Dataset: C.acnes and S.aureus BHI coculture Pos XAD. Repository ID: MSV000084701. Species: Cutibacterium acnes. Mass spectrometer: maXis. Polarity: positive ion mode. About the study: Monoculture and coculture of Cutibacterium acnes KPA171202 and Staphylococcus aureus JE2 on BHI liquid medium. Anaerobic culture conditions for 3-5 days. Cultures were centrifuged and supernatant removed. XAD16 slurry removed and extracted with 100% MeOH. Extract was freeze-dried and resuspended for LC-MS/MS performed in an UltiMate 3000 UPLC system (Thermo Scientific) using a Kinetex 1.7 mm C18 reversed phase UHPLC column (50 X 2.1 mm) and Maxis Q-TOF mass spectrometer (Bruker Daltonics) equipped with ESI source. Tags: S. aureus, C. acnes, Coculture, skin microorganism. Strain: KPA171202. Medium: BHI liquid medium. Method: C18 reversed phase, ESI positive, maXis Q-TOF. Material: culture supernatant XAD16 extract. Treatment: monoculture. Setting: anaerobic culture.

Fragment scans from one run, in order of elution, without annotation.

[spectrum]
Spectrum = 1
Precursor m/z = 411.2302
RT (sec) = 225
      M/Z INTENSITY
 116.0697        61
 171.1482        71
 185.1640        72
 203.1017        95
 213.1223      1000
 214.1257       104
 227.1123        94
 244.1385        45

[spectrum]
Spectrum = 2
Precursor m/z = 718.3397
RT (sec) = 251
      M/Z INTENSITY
 110.0709        72
 244.1286        73
 245.0763        62
 302.1704        84
 331.1607        59
 391.1974       158
 392.1634        79
 428.2130      1000
 457.1567        67
 543.2549        81
 660.8080        65
 715.3466        90
 716.3542        74
 718.3406       358

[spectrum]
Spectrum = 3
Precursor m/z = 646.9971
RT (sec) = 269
      M/Z INTENSITY
 120.0803       134
 183.1483       247
 211.1436       266
 302.1683       191
 323.1697       169
 331.1598       204
 343.1964       526
 344.1988       133
 428.2119       557
 429.2147       146
 447.2224      1000
 448.2245       296
 644.3348       216
 645.3388       206

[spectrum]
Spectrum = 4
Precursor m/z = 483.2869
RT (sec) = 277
      M/Z INTENSITY
 169.1326        49
 183.1475       166
 195.1127        44
 211.1422       179
 215.1380      1000
 216.1413       101
 230.1125        41
 294.1809        48
 308.1950       140
 312.1891        49
 316.1846        41
 391.2323        71
 409.2425        83
 426.2672        39

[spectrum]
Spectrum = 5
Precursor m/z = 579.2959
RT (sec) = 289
      M/Z INTENSITY
 120.0800        66
 155.0815        64
 183.1476       104
 185.1642       130
 211.1427       126
 212.1030       108
 213.1580        73
 217.1310        59
 229.1534      1000
 230.1572       122
 251.1490        65
 309.1438        77
 320.1596       151
 534.2198        86

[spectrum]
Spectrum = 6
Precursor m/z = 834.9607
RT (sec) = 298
      M/Z INTENSITY
 136.0749       302
 181.0965       181
 229.1534       868
 292.1278       774
 377.1806       224
 421.1700       770
 422.1723       176
 428.2123       176
 430.2062       166
 624.8766       324
 625.3776       264
 730.3765       246
 790.4133       174
 834.9597      1000

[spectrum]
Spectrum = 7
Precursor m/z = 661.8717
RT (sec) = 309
      M/Z INTENSITY
 211.1429        98
 229.1536       498
 230.1132       164
 244.1285       129
 245.1123      1000
 246.1150       138
 286.1741       104
 298.1766        89
 320.1595       167
 383.2286       340
 397.2445       135
 455.2662       116
 496.3101       157
 583.3234       209

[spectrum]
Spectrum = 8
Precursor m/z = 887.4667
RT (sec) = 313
      M/Z INTENSITY
 217.1327        96
 227.1018       150
 229.1533        58
 245.1259       114
 268.1644       100
 344.1805      1000
 345.1831       196
 383.2287        78
 415.2329        70
 491.2490        54
 588.3021       594
 589.3049       219
 758.4091       310
 759.4130       139

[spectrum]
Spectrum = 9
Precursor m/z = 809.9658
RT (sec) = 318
      M/Z INTENSITY
 263.1382       141
 360.1906      1000
 361.1935       226
 362.1978        32
 459.2595        44
 638.3516        36

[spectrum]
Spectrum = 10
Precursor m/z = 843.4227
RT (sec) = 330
      M/Z INTENSITY
 169.1336         9
 211.1423         8
 215.1383        18
 216.1405         7
 229.1549        16
 245.1144        20
 272.1591         8
 437.2032        13
 438.2071         9
 603.3464        56
 604.3480        16
 744.3547        61
 745.3586        25
 843.4235      1000

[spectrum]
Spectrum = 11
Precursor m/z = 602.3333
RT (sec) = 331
      M/Z INTENSITY
 130.0645        35
 183.1479        41
 217.1333       160
 229.1536      1000
 230.1570       125
 245.1273       105
 376.2230        51
 473.2758        60

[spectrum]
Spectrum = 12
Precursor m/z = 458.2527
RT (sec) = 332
      M/Z INTENSITY
 155.0813       227
 162.0909       620
 211.1435       169
 217.1328       557
 229.1539      1000
 233.1521       116
 245.1270       521
 259.1777       110
 261.1588       990
 262.1613       163
 286.1758       165
 289.1538       762
 386.2051       110
 399.2021       342

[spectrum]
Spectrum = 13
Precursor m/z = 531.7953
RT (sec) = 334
      M/Z INTENSITY
 112.1114        62
 169.1324        97
 183.1125       171
 183.1461        65
 211.1433        77
 215.1380      1000
 216.1413        94
 229.1539       677
 230.1581        79
 272.1595        62
 275.1739       325
 308.1953       122
 391.2306        85
 409.2476        86

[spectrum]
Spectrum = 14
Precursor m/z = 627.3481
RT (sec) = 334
      M/Z INTENSITY
 130.0642      1000
 131.0674       112
 217.1359       409
 245.1310       144
 288.1901       122
 340.1315       597
 341.1358       107
 344.1814       146
 425.2201       406
 453.2155       198
 455.2630       112
 510.2376       130
 583.3229       250
 625.3756       378

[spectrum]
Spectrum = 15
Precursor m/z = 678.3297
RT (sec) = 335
      M/Z INTENSITY
 167.0810        86
 199.0704       217
 212.1016       178
 229.1536      1000
 230.1571       133
 244.1281        87
 245.1128       448
 270.1075       107
 440.2494       260
 441.2521        63
 534.2180       265
 535.2216        75
 583.3251        68
 647.3036       144

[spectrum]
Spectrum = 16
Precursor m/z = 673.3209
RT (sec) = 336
      M/Z INTENSITY
 130.0635        47
 147.0761       170
 197.1268        33
 226.1169        50
 227.1020        61
 229.1535        50
 244.1284      1000
 245.1170       189
 267.1338       253
 268.1360        46
 296.1949        38
 583.3235        36
 670.4048        57

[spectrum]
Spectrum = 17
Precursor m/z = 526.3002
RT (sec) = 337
      M/Z INTENSITY
 158.0831       112
 171.0919       214
 181.0977       117
 187.1061       141
 215.1384       594
 227.1536       322
 229.1539      1000
 245.1118       254
 267.1353       169
 284.1744       120
 312.1688       414
 395.2278       389
 413.2155       306
 526.2980       172

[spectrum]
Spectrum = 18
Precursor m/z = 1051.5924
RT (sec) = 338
      M/Z INTENSITY
 229.1533       252
 230.1126        91
 244.1241        99
 245.1127       372
 326.2080       119
 342.1762        99
 344.1780       162
 360.1915        98
 455.2638        92
 583.3217       456
 584.3245       138
 827.4324       283
 828.4340       152
1051.5975      1000

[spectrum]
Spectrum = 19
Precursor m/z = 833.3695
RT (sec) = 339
      M/Z INTENSITY
 136.0744       106
 185.0903        95
 229.1534        91
 260.1233      1000
 261.1251       124
 326.2058        60
 340.1493       336
 341.1520        54
 383.1906       173
 411.1864       460
 412.1891        97
 423.1852        65
 546.2576        55
 574.2476       106

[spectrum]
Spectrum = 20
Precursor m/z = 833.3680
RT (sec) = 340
      M/Z INTENSITY
 136.0751       111
 185.0920        92
 225.1227        62
 229.1538       108
 244.1290        64
 260.1227      1000
 261.1257       124
 326.2064       114
 340.1490       310
 341.1526        73
 383.1905       174
 411.1861       455
 412.1883        98
 574.2506        81

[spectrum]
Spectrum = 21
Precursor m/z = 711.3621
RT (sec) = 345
      M/Z INTENSITY
 212.1395       101
 226.1186        80
 229.1530       106
 278.1482        96
 323.1709       223
 331.1597       253
 391.2334        91
 428.2131      1000
 429.2159       231
 526.2690        84
 599.3203       125
 617.3312        87
 673.3381       220
 698.3866       172

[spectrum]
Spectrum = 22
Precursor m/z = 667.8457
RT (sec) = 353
      M/Z INTENSITY
 147.0748        62
 209.0910        91
 229.1541        93
 244.1278       688
 245.1290       112
 278.1482       123
 296.1574        66
 341.1802      1000
 342.1835       222
 391.2339        53
 419.2235        56
 488.2473        56
 526.2659        90
 599.3197       137

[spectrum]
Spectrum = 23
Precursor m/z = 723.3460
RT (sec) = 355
      M/Z INTENSITY
 212.1017       225
 229.1536      1000
 230.1571       141
 280.2010       132
 289.1028       186
 360.1393       176
 379.1966       107
 439.2908       401
 440.2498       417
 440.2900       148
 441.2537        96
 534.2184       203
 589.3359        88
 647.3037        71

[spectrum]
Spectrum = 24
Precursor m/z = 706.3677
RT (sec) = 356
      M/Z INTENSITY
 213.0855        80
 230.1127      1000
 231.1157       103
 312.1531        97
 337.2228       214
 365.2169       238
 366.2197        58
 383.2282       288
 399.2015        59
 411.2224       408
 412.2264        88
 574.2858       129
 594.3237       199
 609.3402       162

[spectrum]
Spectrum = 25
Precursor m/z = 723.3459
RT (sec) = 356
      M/Z INTENSITY
 146.0810        58
 212.1019       240
 229.1537      1000
 230.1569       142
 289.1015       177
 360.1395       196
 379.1962        63
 439.2900       154
 440.2489       370
 441.2521       102
 534.2177       219
 535.2211        53
 647.3018        83
 720.3643        57

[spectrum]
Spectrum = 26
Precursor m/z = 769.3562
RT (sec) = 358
      M/Z INTENSITY
 211.1437        40
 212.1021       121
 215.1365        45
 229.1539       289
 230.1124        79
 230.1569        42
 244.1292        69
 245.1109        72
 247.1077        59
 440.2523        80
 516.2083        46
 626.2914        42
 672.3040        96
 769.3530      1000

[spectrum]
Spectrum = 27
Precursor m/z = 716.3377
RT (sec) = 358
      M/Z INTENSITY
 183.1452       109
 212.1026       142
 217.1194       182
 229.1540      1000
 230.1144       263
 230.1567       105
 244.1288        91
 245.1108       165
 275.0865       288
 346.1238       119
 380.2134       104
 439.2908        80
 440.2503       311
 534.2189       161

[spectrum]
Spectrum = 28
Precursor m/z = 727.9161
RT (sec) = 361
      M/Z INTENSITY
 169.1313        96
 197.1282        64
 215.1389        89
 227.1003        75
 229.1555       222
 230.1122        84
 244.1286      1000
 245.1283       142
 338.1324        69
 409.2056        83
 437.2015       206
 440.2492       113
 466.3033        66
 550.2854        89

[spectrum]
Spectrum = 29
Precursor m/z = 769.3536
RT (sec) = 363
      M/Z INTENSITY
 133.0848        83
 183.1462        65
 197.1274        53
 211.1437        68
 212.1042        75
 213.1184        57
 215.1382        90
 229.1525       358
 230.1125        59
 244.1284       208
 245.1147        79
 534.2230        54
 672.3035       139
 769.3547      1000

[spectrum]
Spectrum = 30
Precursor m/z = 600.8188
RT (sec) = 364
      M/Z INTENSITY
 155.0807       133
 183.1485       192
 211.1433       326
 217.1322       270
 229.1536       820
 245.1268       224
 247.1174       336
 275.1126       274
 286.1746       222
 312.1534       167
 360.1907       131
 383.2270      1000
 384.2320       218
 411.2242       237

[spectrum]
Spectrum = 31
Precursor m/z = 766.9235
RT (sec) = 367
      M/Z INTENSITY
 169.1337       184
 227.1011       244
 229.1528       162
 344.1801       946
 345.1825       168
 381.2122       258
 409.2060       814
 480.2811       212
 508.2758      1000
 509.2780       284
 583.3227       684
 584.3280       211
 607.3439       444
 608.3468       179

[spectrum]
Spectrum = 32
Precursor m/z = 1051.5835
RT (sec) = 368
      M/Z INTENSITY
 225.1586       116
 245.1125       619
 246.1157        99
 342.1791       160
 373.1725       120
 455.2626       332
 583.3224      1000
 584.3269       292
 807.4755       235
 808.4800       121
 827.4305       894
 828.4310       453
 829.4303       108
1051.5853       176

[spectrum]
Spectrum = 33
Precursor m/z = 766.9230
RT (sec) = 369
      M/Z INTENSITY
 169.1328       192
 227.1022       296
 310.1396       159
 344.1808      1000
 345.1834       171
 381.2118       302
 409.2068       792
 410.2116       174
 480.2814       223
 508.2755       962
 509.2784       289
 583.3233       655
 584.3282       236
 607.3452       372

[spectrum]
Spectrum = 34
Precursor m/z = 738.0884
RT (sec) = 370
      M/Z INTENSITY
 199.1074       184
 212.1021       175
 226.1539       495
 227.1024       465
 229.1543       589
 244.1289       175
 254.1501       486
 344.1804      1000
 345.1854       162
 440.2487       402
 455.2657       213
 583.3232       534
 584.3276       228
 638.3483       193

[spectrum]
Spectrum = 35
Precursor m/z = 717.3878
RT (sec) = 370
      M/Z INTENSITY
 169.1327        88
 245.1124      1000
 246.1145       130
 310.1396       132
 381.2124       206
 409.2071       455
 410.2098       102
 455.2647       129
 480.2809       111
 508.2752       487
 509.2773       129
 583.3237       453
 584.3260       176
 607.3464       143

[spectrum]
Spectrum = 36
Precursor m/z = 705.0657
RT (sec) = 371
      M/Z INTENSITY
 226.1536       267
 229.1536       127
 244.1282       390
 245.1132      1000
 246.1155       128
 254.1494       149
 340.1513        85
 342.1797       118
 411.1859       197
 440.2482        69
 455.2655       102
 583.3229       267
 584.3239        90
 638.3492       117

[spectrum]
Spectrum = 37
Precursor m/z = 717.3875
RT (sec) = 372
      M/Z INTENSITY
 169.1329       126
 245.1122      1000
 246.1154       117
 310.1390       124
 342.1790        86
 381.2122       195
 409.2064       456
 455.2625       130
 480.2807       113
 508.2748       471
 509.2784       145
 583.3231       454
 584.3249       168
 607.3423       166

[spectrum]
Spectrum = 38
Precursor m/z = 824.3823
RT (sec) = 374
      M/Z INTENSITY
 212.1009       194
 229.1529      1000
 274.0905       135
 288.1157       126
 376.1483       140
 440.2487       540
 441.2521       143
 473.1657       180
 491.1759       593
 492.1773       143
 534.2175       272
 562.2157       330
 563.2189       126
 647.3026       193

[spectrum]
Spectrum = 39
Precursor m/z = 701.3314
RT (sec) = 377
      M/Z INTENSITY
 212.1030       175
 227.0647        75
 229.1536      1000
 230.1129        86
 230.1557       112
 244.1274        95
 245.0726       193
 245.1135       234
 288.1179       151
 316.1136       226
 440.2497       250
 441.2483        80
 534.2161       165
 647.3018        91

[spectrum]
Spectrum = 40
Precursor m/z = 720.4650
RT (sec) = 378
      M/Z INTENSITY
 140.1435       109
 147.0754        74
 169.1319        97
 197.1266        72
 229.1541       113
 244.1281      1000
 245.1296       122
 253.2261       415
 254.2286        73
 281.2211       615
 282.2236       125
 378.2719       169
 440.2497       172
 477.3421       121

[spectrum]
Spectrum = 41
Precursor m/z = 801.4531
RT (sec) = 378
      M/Z INTENSITY
 197.1293        55
 213.1245        63
 215.1365        97
 229.1521       148
 230.1111        59
 244.1261       115
 245.1123        61
 263.1378       171
 344.1813       147
 360.1903      1000
 361.1928       151
 375.1350        52
 638.3502        88
 799.5051       246

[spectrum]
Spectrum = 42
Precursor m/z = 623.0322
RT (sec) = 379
      M/Z INTENSITY
 133.0857       122
 183.1498        71
 244.1261        87
 331.9529        84
 393.9676       185
 413.9747       103
 415.9695       128
 455.9827       162
 475.9927       171
 477.9886       323
 540.0056       911
 541.0093       114
 558.0154       305
 623.0320      1000

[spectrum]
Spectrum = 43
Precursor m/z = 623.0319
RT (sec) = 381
      M/Z INTENSITY
 177.1103        68
 229.1543       105
 331.9537       147
 351.9600        76
 393.9715       191
 413.9780       121
 415.9698       155
 455.9841       171
 475.9922       265
 477.9882       368
 540.0049       876
 541.0123       146
 558.0180       228
 623.0317      1000

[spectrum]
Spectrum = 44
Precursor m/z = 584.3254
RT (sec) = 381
      M/Z INTENSITY
 133.0856      1000
 143.0813       267
 177.1102       551
 183.1501       196
 195.1135       213
 229.1120       201
 229.1528       445
 230.1136       572
 244.1318       209
 245.1285       328
 263.1357       549
 283.1065       306
 344.1764       251
 360.1887       342

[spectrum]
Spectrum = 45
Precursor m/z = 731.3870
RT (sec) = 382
      M/Z INTENSITY
 169.1341       122
 227.1010       102
 229.1552       263
 244.1284       135
 245.1130      1000
 246.1168       141
 344.1820       113
 409.2065       125
 437.2025       382
 508.2734       101
 536.2711       361
 537.2744       111
 583.3253       387
 584.3204       194

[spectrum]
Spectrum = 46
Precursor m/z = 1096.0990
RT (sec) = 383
      M/Z INTENSITY
 227.1037       114
 245.1131       214
 326.2124       106
 344.1806      1000
 345.1833       106
 440.2575       107
 472.2360       142
 583.3228       244
 584.3231       162
 594.3232       113
 848.4562       101
 926.4999       290
 927.5179       155
1032.6161        95

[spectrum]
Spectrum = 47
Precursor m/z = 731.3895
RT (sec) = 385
      M/Z INTENSITY
 215.1378       171
 229.1542       274
 244.1295        75
 245.1129       262
 246.1171        70
 267.1331       532
 338.2105        94
 366.2040       182
 384.2122      1000
 385.2110       223
 406.1928       375
 407.1964        72
 437.1998        72
 583.3286        84

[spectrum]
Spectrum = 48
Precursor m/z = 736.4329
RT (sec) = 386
      M/Z INTENSITY
 229.1535        44
 244.1296        46
 307.1256       133
 406.1929      1000
 407.1969       205

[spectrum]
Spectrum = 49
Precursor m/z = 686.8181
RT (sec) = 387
      M/Z INTENSITY
 133.0864       211
 167.0813       119
 177.1107        92
 212.1020       168
 215.1356       125
 229.1541      1000
 230.1553       140
 244.1291       122
 245.1123       253
 353.2299        96
 384.1405       117
 440.2510       211
 534.2191       128
 583.3216       108

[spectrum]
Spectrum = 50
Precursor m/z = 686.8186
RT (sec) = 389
      M/Z INTENSITY
 116.0699       120
 133.0845       299
 177.1113       124
 185.0942       113
 212.1060       196
 215.1363       216
 229.1542      1000
 230.1129       216
 230.1571       126
 244.1277       210
 245.1138       308
 440.2530       214
 453.1549       102
 534.2124       170

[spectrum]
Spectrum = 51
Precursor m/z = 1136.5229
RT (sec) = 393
      M/Z INTENSITY
 244.1267       236
 245.1130       237
 284.1245       271
 397.2070       532
 496.2750       330
 610.3240       256
 709.3852       308
 825.4409       418
 826.4452       338
 923.4225       656
 924.4156       298
1038.5524       317
1039.5515       180
1136.5223      1000

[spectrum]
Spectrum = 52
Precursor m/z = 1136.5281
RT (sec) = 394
      M/Z INTENSITY
 229.1557       150
 344.1808       219
 397.2081       443
 496.2758       363
 583.3205       176
 610.3179       372
 625.3146       177
 709.3914       272
 825.4392       497
 826.4396       256
 923.4149       840
 924.4172       486
1038.5483       235
1136.5215      1000

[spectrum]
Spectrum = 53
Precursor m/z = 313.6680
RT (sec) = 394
      M/Z INTENSITY
 116.0703       109
 156.1034        70
 178.0609       110
 183.1491        34
 205.0714        42
 206.0542       366
 207.0510        37
 211.1404        38
 217.0697        39
 273.1336      1000
 274.1400       149
 275.1360        33
 301.1321       154
 302.1273        42

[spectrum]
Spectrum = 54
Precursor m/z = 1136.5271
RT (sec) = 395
      M/Z INTENSITY
 284.1219       304
 397.2079       412
 496.2770       405
 497.2732       128
 610.3187       302
 625.3187       148
 709.3853       220
 825.4346       513
 826.4357       227
 923.4152       971
 924.4194       461
1038.5531       271
1039.5487       160
1136.5256      1000

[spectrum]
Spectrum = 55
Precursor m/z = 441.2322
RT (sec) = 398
      M/Z INTENSITY
 116.0676        79
 130.0589        85
 132.0827        79
 133.0580       103
 140.0694        72
 185.0861        76
 192.0977        97
 197.0365        99
 197.0893        74
 213.0898       435
 229.1546        90
 230.1119      1000
 231.1169       128
 292.1623        98

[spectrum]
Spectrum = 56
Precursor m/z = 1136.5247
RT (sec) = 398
      M/Z INTENSITY
 284.1219       203
 397.2054       309
 496.2771       276
 610.3181       261
 625.3217       118
 709.3858       206
 825.4370       575
 826.4388       228
 923.4134       958
 924.4163       414
 925.4192       115
1038.5542       223
1039.5555       137
1136.5277      1000

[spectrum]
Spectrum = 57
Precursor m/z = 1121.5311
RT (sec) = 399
      M/Z INTENSITY
 183.1502        70
 230.1120       147
 244.1297        66
 245.1103       151
 337.2240       169
 344.1813        96
 365.2179       316
 366.2172        87
 440.2468        89
 583.3168       110
 594.3240       326
 595.3240       213
 596.3383        92
1121.5299      1000

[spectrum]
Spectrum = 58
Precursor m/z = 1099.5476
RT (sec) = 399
      M/Z INTENSITY
 229.1531        80
 230.1124       232
 231.1168        65
 245.1106        72
 252.1291        54
 337.2205       459
 359.1581        97
 365.2170       763
 366.2179       218
 440.2485        64
 506.2260        78
 594.3236      1000
 595.3267       398
 870.4419        72

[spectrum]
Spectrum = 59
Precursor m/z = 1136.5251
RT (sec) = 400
      M/Z INTENSITY
 284.1240       198
 397.2060       376
 496.2753       231
 610.3182       269
 625.3196       123
 709.3860       237
 825.4384       637
 826.4393       251
 923.4142      1000
 924.4183       460
 925.4220       116
1038.5494       220
1039.5524       129
1136.5273       964

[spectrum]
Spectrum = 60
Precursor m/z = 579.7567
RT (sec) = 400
      M/Z INTENSITY
 133.0851       316
 141.1027       111
 147.1008        88
 169.0947       192
 177.1105       205
 186.1232      1000
 187.1219        87
 201.1215       202
 208.1039        91
 214.1183       165
 284.1258       239
 312.1553       155
 397.2062       227
 496.2761        97

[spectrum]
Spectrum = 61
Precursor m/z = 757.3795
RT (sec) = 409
      M/Z INTENSITY
 133.0845        88
 177.1122        68
 199.1075       186
 227.1023       478
 228.1066        63
 229.1172       134
 229.1542        56
 244.1285        88
 247.1278       110
 267.1322       401
 326.1691        49
 344.1805      1000
 345.1832       158
 414.2012        76

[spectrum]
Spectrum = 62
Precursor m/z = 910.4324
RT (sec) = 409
      M/Z INTENSITY
 215.1410        24
 229.1564        52
 230.1117        31
 230.1581        25
 244.1272        26
 245.1128        35
 344.1807        29
 383.2255        69
 384.2284        54
 405.2095        24
 649.3422        35
 797.3542        81
 798.3560        31
 910.4332      1000

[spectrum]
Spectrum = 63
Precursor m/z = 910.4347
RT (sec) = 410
      M/Z INTENSITY
 183.1475        21
 229.1542        78
 230.1125        31
 244.1233        28
 286.1745        19
 383.2298        69
 384.2339        45
 385.2365        20
 405.2140        28
 649.3347        24
 680.2873        18
 797.3492        83
 798.3524        54
 910.4321      1000

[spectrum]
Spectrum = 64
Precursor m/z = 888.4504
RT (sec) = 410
      M/Z INTENSITY
 155.0804        63
 229.1539       651
 230.1580        53
 244.1297        49
 252.1355        49
 274.0897        53
 286.1761       193
 337.2213        79
 359.1592       338
 360.1626        58
 365.2175        42
 383.2278      1000
 384.2302       174
 506.2279        48

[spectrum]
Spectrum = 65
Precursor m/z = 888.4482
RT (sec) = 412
      M/Z INTENSITY
 133.0836        81
 215.1397       138
 229.1527       696
 230.1127       141
 244.1279       253
 274.0910        97
 286.1758       165
 344.1826       171
 359.1570       256
 360.1622        83
 383.2304      1000
 384.2265       153
 440.2389        84
 506.2189        90

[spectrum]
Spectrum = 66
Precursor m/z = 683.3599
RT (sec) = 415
      M/Z INTENSITY
 133.0851        60
 177.1114        33
 213.0849        85
 230.1128      1000
 231.1147       101
 327.1906        40
 355.1840       108

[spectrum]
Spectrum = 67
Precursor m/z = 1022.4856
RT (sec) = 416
      M/Z INTENSITY
 230.1141       193
 244.1303       229
 245.1136       285
 284.1238       162
 383.1888       224
 397.2065       258
 496.2728       641
 497.2747       175
 583.3234       230
 595.3401       361
 827.4234       172
 924.5055       666
 925.5095       206
1022.4786      1000

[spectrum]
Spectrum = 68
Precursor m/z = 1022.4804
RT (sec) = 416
      M/Z INTENSITY
 244.1308       191
 245.1123       324
 284.1227       221
 383.1913       223
 397.2078       255
 468.2837       132
 496.2736       446
 583.3219       148
 595.3435       274
 596.3514       133
 827.4242       161
 924.5051       438
 925.5106       159
1022.4830      1000

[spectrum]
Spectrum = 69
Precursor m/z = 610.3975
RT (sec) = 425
      M/Z INTENSITY
 129.0896       156
 131.0898       175
 133.0855      1000
 147.1004       376
 173.1155       132
 177.1111       697
 191.1267       343
 205.1412       168
 221.1357       193
 229.1527       142
 280.1421       233
 283.1730       135
 336.1980       112
 465.2612       109

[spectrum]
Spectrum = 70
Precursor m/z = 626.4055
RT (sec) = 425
      M/Z INTENSITY
 133.0846       575
 177.1126       547
 183.1487       231
 191.1248       165
 211.1425       273
 221.1357       165
 228.1348       196
 229.1539       213
 273.1337       165
 301.1274       181
 360.1907       193
 398.1764       129
 623.0300      1000
 624.0334       319

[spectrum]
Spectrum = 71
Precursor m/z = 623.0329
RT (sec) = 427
      M/Z INTENSITY
 133.0862       126
 229.1546       277
 284.1219       114
 331.9535       115
 393.9712       237
 413.9749       160
 415.9729       132
 455.9882       236
 475.9929       247
 477.9891       339
 540.0057      1000
 541.0091       117
 558.0199       345
 623.0348       978

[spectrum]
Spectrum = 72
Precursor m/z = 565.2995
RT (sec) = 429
      M/Z INTENSITY
 133.0849       170
 177.1106       139
 193.0963       784
 213.0851       144
 221.0913       300
 226.1181       342
 229.1507        70
 230.1121      1000
 231.1162       119
 318.1421        71
 339.2031       138
 446.2027       155
 468.2443       318
 469.2485        79

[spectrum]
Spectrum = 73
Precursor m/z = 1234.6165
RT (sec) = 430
      M/Z INTENSITY
 230.1105       273
 245.1100       209
 344.1796       176
 365.2184       231
 366.2202       118
 574.2375       203
 583.3204       159
 594.3202       408
 595.3264       302
 596.3298       123
 609.3396       145
 798.3234       220
1217.5990       121
1234.6123      1000

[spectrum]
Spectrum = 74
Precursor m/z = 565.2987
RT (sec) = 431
      M/Z INTENSITY
 133.0852        92
 177.1112        92
 193.0963       789
 194.1003        92
 213.0858       106
 221.0901       406
 226.1179       424
 230.1128      1000
 231.1163       142
 339.2020       188
 446.2012       165
 468.2441       334
 469.2458        66
 559.2863        71

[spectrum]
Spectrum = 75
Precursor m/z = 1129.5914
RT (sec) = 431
      M/Z INTENSITY
 221.0924       195
 226.1161       203
 230.1130       211
 446.2027       483
 468.2428       239
 559.2870       559
 560.2974       172
 688.3322      1000
 689.3342       354
 690.3282       140
 801.4182       756
 802.4146       296
 900.4860       457
 901.4924       294

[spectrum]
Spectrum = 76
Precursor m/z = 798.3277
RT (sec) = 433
      M/Z INTENSITY
 129.0909        67
 133.0863       159
 147.1022        80
 177.1159       167
 191.1241       123
 215.1420        95
 227.1032        67
 229.1552       211
 245.1120        66
 448.2408       138
 459.1828       641
 460.1889       100
 574.2118       156
 798.3282      1000

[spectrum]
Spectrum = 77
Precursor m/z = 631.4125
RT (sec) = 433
      M/Z INTENSITY
 129.0892       215
 133.0849      1000
 147.1000       286
 175.1136       151
 177.1109       582
 191.1296       273
 213.1064       156
 221.1365       194
 229.1539       382
 235.1518       180
 244.1266       266
 245.1086       167
 361.1542       148
 496.2837       156

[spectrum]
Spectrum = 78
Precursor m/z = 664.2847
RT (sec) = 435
      M/Z INTENSITY
 129.0922        85
 133.0858       275
 136.0743       545
 137.0792       165
 173.1211        69
 177.1079       151
 203.1016      1000
 204.1058        80
 215.1360        77
 229.1513       134
 230.1086       146
 244.1246       100
 245.1124       146
 622.0255        77

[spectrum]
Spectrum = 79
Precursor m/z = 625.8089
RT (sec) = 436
      M/Z INTENSITY
 133.0850       196
 147.1026        68
 177.1113       110
 201.1234       138
 228.1330       386
 229.1503        78
 244.1268        87
 284.1251       103
 312.1534       115
 397.2068        93
 540.0090        87
 622.0275       584
 623.0318      1000
 624.0367       160

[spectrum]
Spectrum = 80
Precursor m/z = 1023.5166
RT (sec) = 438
      M/Z INTENSITY
 215.1343        30
 229.1527        90
 245.1138        83
 344.1814        39
 383.2278       144
 384.2285        51
 405.2094        27
 440.2498        37
 583.3336        34
 584.3175        25
 827.4291        42
 910.4252        48
 911.4268        37
1023.5164      1000

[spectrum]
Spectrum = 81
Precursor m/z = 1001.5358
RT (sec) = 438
      M/Z INTENSITY
 136.0777        48
 217.1326        69
 229.1535       352
 244.1251        41
 245.1210       100
 286.1741       145
 326.2024        42
 337.2248        68
 383.2275      1000
 384.2300       216
 399.1998        77
 472.2455       102
 627.3480       176
 628.3571        74

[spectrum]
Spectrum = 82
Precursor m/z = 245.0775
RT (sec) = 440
      M/Z INTENSITY
 120.0790       340
 130.0271       611
 130.0609       307
 144.0415       667
 154.0734       237
 159.0892       260
 203.0721       309
 217.0710       232
 217.1059       291
 218.0932       740
 219.0909      1000
 220.0716       307
 229.0661       281
 243.0892       240

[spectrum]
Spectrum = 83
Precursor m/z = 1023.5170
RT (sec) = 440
      M/Z INTENSITY
 215.1382       118
 229.1532       214
 230.1098       204
 244.1256       319
 245.1126       609
 326.2052       200
 344.1768       207
 360.1896       131
 373.1741       119
 383.2178       166
 455.2593       119
 583.3194       387
 827.4368       290
1023.5181      1000

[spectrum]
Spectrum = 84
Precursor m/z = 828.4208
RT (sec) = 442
      M/Z INTENSITY
 183.1466       194
 211.1440       189
 229.1542       198
 326.2046       154
 358.1635       957
 359.1686       247
 386.1605       712
 387.1623       133
 475.2231      1000
 476.2264       302
 503.2202       294
 596.2977       240
 711.3622       424
 712.3631       140

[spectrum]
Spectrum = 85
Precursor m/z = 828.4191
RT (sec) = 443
      M/Z INTENSITY
 183.1482       141
 211.1434       217
 229.1539       199
 326.2071       201
 358.1651      1000
 359.1684       210
 386.1596       826
 387.1663       277
 475.2234       855
 476.2260       319
 503.2181       252
 596.2967       239
 711.3630       398
 712.3688       187

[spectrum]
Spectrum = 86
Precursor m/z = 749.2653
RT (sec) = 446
      M/Z INTENSITY
 229.1534        63
 245.1058        78
 247.0851        54
 273.1023        65
 336.1512       103
 364.1441        61
 386.1249      1000
 387.1290       242
 388.1313        46

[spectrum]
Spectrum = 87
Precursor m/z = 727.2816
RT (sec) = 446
      M/Z INTENSITY
 133.0836        77
 211.1434        35
 219.0902       148
 229.1544        38
 244.1293        42
 245.1118        37
 247.0855       828
 248.0884       112
 336.1475      1000
 337.1515       353
 364.1424       619
 365.1473       194

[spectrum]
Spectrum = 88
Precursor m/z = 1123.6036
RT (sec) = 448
      M/Z INTENSITY
 295.1636       545
 344.1812       691
 345.1812       158
 392.2166       528
 454.2295       183
 472.2391       408
 511.2871       312
 539.2860      1000
 540.2887       346
 583.3225       562
 652.3696       962
 653.3737       392
 780.4336       325
 781.4365       206

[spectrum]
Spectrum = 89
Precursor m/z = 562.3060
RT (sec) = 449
      M/Z INTENSITY
 118.0860       393
 199.1067       809
 217.1360       482
 227.1012       871
 229.1187       338
 229.1549       398
 245.1274       718
 295.1626      1000
 342.1796       352
 344.1792       707
 358.2068       267
 392.2154       361
 455.2660       357
 486.2745       329

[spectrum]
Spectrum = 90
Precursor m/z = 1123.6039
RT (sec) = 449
      M/Z INTENSITY
 295.1632       522
 344.1811       822
 345.1838       161
 392.2171       609
 454.2294       163
 472.2411       355
 511.2893       352
 539.2854      1000
 540.2861       412
 583.3250       561
 584.3274       171
 652.3694       807
 653.3742       319
 780.4293       372

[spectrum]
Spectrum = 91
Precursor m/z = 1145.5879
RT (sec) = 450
      M/Z INTENSITY
 229.1526        84
 230.1126        36
 245.1100        46
 295.1699        38
 344.1826       111
 355.1616        45
 472.2291        37
 539.2823        42
 540.3008        48
 583.3148        63
 584.3221        52
 638.3444        41
 652.3790        58
1145.5853      1000
